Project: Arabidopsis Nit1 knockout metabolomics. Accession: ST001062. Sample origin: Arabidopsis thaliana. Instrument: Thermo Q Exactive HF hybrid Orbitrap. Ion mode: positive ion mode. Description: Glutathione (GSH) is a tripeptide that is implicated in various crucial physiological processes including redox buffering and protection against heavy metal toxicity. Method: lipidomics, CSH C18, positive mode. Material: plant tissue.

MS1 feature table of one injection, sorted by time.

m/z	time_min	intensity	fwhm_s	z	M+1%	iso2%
1049.022	12.29	6.6e5	2	1	84	-
225.209	12.31	1.1e6	34	-	-	-
367.336	12.32	1.7e6	2	1	30	-
211.194	12.32	1.6e6	28	-	-	-
1077.054	12.33	7.6e5	2	1	84	-
681.634	12.33	5.2e5	2	1	62	-
1095.058	12.34	4.0e6	2	1	81	33
1135.089	12.34	5.8e5	2	1	98	-
214.032	12.35	4.3e5	41	-	-	-
1049.961	12.36	4.6e6	3	1	80	29
659.635	12.36	4.2e6	2	1	53	14
1115.084	12.36	2.2e6	2	1	87	45
1129.099	12.36	7.3e5	2	1	63	43
161.132	12.36	4.4e5	1	-	-	-
214.109	12.38	4.3e5	26	-	-	-
1124.093	12.39	8.6e5	2	-	-	-
1123.088	12.39	7.0e5	2	-	-	-
1163.121	12.39	7.8e5	2	-	-	-
131.163	12.40	4.2e6	9	-	-	-
214.106	12.42	7.1e5	53	-	-	-
149.016	12.42	6.1e5	5	-	-	-
1151.121	12.42	6.1e5	2	1	89	-
131.163	12.46	4.3e6	6	-	-	-
279.174	12.47	7.9e5	33	-	-	-
159.011	12.48	2.1e6	37	-	-	-
214.078	12.50	1.8e6	112	-	-	-
149.016	12.51	6.4e5	10	-	-	-
191.070	12.52	3.8e6	3	1	16	-
380.280	12.52	2.4e6	38	1	24	-
167.034	12.52	1.8e6	5	-	-	-
323.197	12.52	1.4e6	19	-	-	-
492.405	12.52	1.3e6	37	1	31	-
352.249	12.52	1.2e6	29	1	23	-
338.342	12.52	1.0e6	15	-	-	-
532.440	12.52	8.6e5	8	1	39	-
121.029	12.52	7.3e5	22	-	-	-
265.144	12.52	7.1e5	11	-	-	-
338.233	12.52	7.0e5	30	1	16	-
435.322	12.52	6.7e5	13	1	33	-
151.028	12.55	5.0e5	23	-	-	-
